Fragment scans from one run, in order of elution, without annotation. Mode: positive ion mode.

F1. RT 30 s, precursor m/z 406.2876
128.0787 (96), 131.0574 (92), 331.1427 (170), 371.1685 (100), 372.2457 (100), 373.1535 (101), 374.2552 (141), 404.2050 (142), 404.2704 (137), 406.2887 (999)

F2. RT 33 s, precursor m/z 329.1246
107.0540 (153), 119.0540 (122), 133.0718 (153), 143.0586 (198), 145.0731 (124), 147.0532 (128), 157.0770 (115), 171.0930 (119), 327.2149 (115), 329.1253 (999)

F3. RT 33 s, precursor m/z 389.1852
119.0552 (144), 149.0718 (109), 219.0804 (143), 329.1620 (115), 359.1758 (130), 369.1600 (152), 371.1774 (227), 373.1915 (106), 387.1677 (674), 389.1860 (999)

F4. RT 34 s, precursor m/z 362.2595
105.0369 (177), 107.0536 (214), 133.0731 (189), 143.0573 (162), 145.0736 (172), 157.0760 (201), 159.0917 (159), 185.1098 (175), 344.2451 (192), 362.2574 (999)

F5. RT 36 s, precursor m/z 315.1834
105.0380 (885), 119.0554 (791), 131.0563 (740), 133.0729 (845), 145.0749 (621), 149.0695 (722), 157.0752 (999), 159.0912 (565), 169.0768 (665), 195.0957 (557)

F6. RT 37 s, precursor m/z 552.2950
208.0764 (184), 236.0743 (999), 237.0786 (149), 552.2957 (60)

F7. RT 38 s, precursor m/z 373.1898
329.1968 (41), 337.1651 (177), 338.1699 (35), 355.1779 (957), 356.1826 (164), 371.1759 (72), 373.1889 (999)

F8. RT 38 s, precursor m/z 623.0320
393.9622 (148), 413.9694 (96), 415.9656 (81), 455.9818 (154), 475.9901 (164), 477.9852 (284), 540.0038 (787), 541.0069 (91), 558.0156 (250), 623.0320 (999)

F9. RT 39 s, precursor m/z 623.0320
331.9421 (112), 393.9625 (195), 413.9705 (111), 415.9652 (122), 455.9822 (166), 475.9890 (198), 477.9847 (329), 540.0038 (886), 558.0144 (285), 623.0317 (999)

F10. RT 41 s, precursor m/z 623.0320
331.9420 (94), 393.9626 (193), 413.9695 (118), 415.9662 (115), 455.9816 (171), 475.9885 (193), 477.9845 (297), 540.0030 (846), 558.0148 (270), 623.0316 (999)

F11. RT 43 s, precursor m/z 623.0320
393.9626 (192), 413.9695 (115), 415.9650 (126), 455.9834 (157), 475.9895 (187), 477.9841 (313), 540.0036 (869), 541.0067 (91), 558.0149 (291), 623.0316 (999)

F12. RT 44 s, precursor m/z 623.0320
331.9432 (105), 393.9625 (198), 413.9702 (123), 415.9655 (131), 455.9810 (162), 475.9893 (187), 477.9850 (333), 540.0038 (871), 558.0157 (283), 623.0317 (999)

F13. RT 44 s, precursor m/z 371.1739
100.9375 (62), 189.0690 (39), 254.9083 (54), 313.1310 (39), 337.1655 (70), 353.1627 (413), 354.1676 (71), 355.1766 (307), 355.9418 (74), 371.1724 (999)

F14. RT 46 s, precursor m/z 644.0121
325.2025 (999), 326.2076 (176), 327.2193 (728), 328.2225 (212), 329.1255 (163), 339.1803 (403), 341.1956 (468), 342.2074 (130), 602.0267 (261), 644.0090 (285)

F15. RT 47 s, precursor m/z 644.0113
325.2014 (999), 326.2070 (167), 327.2173 (647), 328.2234 (191), 329.1281 (132), 339.1810 (193), 341.2014 (311), 343.2115 (203), 602.0220 (527), 644.0126 (399)

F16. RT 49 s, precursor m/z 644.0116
325.2030 (999), 326.2049 (277), 327.2153 (825), 328.2196 (262), 339.1811 (404), 341.1988 (249), 343.2108 (144), 357.1525 (192), 602.0181 (353), 644.0128 (738)

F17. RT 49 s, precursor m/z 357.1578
147.0892 (96), 184.0962 (71), 199.0925 (90), 216.1556 (86), 299.1179 (83), 307.1089 (78), 339.1430 (256), 340.1465 (71), 355.1747 (241), 357.1573 (999)

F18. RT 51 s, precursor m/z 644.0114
325.2016 (999), 326.2001 (208), 327.2157 (570), 339.1795 (204), 341.2005 (297), 342.1977 (135), 371.1791 (120), 602.0220 (273), 622.0276 (140), 644.0101 (291)

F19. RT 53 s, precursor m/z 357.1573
95.0525 (79), 107.0534 (71), 143.0595 (83), 147.0929 (72), 185.1130 (118), 199.0869 (89), 271.0862 (77), 339.1446 (172), 355.1785 (210), 357.1581 (999)

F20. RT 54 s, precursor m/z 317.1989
105.0375 (826), 107.0538 (775), 119.0557 (816), 131.0569 (802), 133.0734 (895), 143.0586 (752), 145.0746 (954), 147.0901 (778), 157.0759 (999), 171.0927 (792)

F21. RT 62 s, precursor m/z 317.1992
105.0383 (703), 119.0557 (871), 121.0718 (540), 131.0573 (563), 133.0728 (835), 145.0744 (612), 147.0905 (520), 157.0747 (699), 159.0907 (518), 315.1432 (999)

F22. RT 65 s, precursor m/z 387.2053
219.0813 (164), 331.1411 (52), 337.1664 (247), 341.1664 (38), 355.1780 (999), 356.1815 (132), 357.1577 (52), 359.1802 (40), 371.1734 (44), 387.2049 (870)

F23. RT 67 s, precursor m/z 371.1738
131.0572 (33), 247.9171 (32), 267.9285 (25), 313.9312 (26), 327.1486 (33), 337.1664 (131), 353.1618 (124), 355.1779 (176), 369.1911 (28), 371.1733 (999)

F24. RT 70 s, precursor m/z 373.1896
159.0928 (67), 247.9162 (103), 337.1653 (207), 353.1660 (68), 355.1773 (378), 355.9489 (57), 356.1791 (80), 357.1923 (86), 371.1734 (505), 373.1892 (999)

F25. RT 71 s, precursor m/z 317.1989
95.0153 (999), 105.0380 (935), 119.0553 (985), 131.0567 (933), 133.0737 (941), 143.0582 (823), 145.0740 (930), 147.0903 (951), 157.0767 (873), 159.0915 (771)

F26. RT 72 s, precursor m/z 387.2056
337.1659 (204), 338.1683 (49), 355.1776 (999), 356.1808 (190), 357.1570 (64), 369.1563 (52), 369.1920 (71), 387.2057 (826)

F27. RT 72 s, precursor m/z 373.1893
329.1641 (34), 331.9393 (16), 337.1665 (40), 339.1821 (121), 353.1633 (39), 355.1765 (220), 356.1822 (41), 357.1916 (77), 371.1747 (93), 373.1889 (999)

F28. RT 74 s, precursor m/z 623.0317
393.9622 (152), 413.9696 (97), 415.9657 (95), 455.9824 (125), 475.9893 (156), 477.9850 (282), 540.0035 (741), 541.0065 (78), 558.0142 (257), 623.0319 (999)

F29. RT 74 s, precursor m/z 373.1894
133.0719 (53), 224.1561 (43), 247.9232 (45), 331.9444 (43), 337.1618 (44), 339.1823 (108), 355.1777 (206), 357.1926 (96), 371.1746 (242), 373.1888 (999)

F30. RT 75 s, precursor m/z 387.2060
337.1663 (260), 338.1676 (51), 341.1665 (34), 351.1809 (22), 355.1777 (693), 356.1803 (165), 357.1812 (28), 369.1940 (542), 370.1978 (62), 387.2054 (999)

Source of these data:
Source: Sarcophyton glaucum
MS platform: maXis
Material: soft coral tissue, dried
Extract: dichloromethane-methanol (1:1)
Method: C18 reverse phase, ESI positive, maXis
Latitude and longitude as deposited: 7.18 N, 134.36 E
Genotype: clade F
Dataset: Sarcophyton coral samples from Palau
Keywords: coral
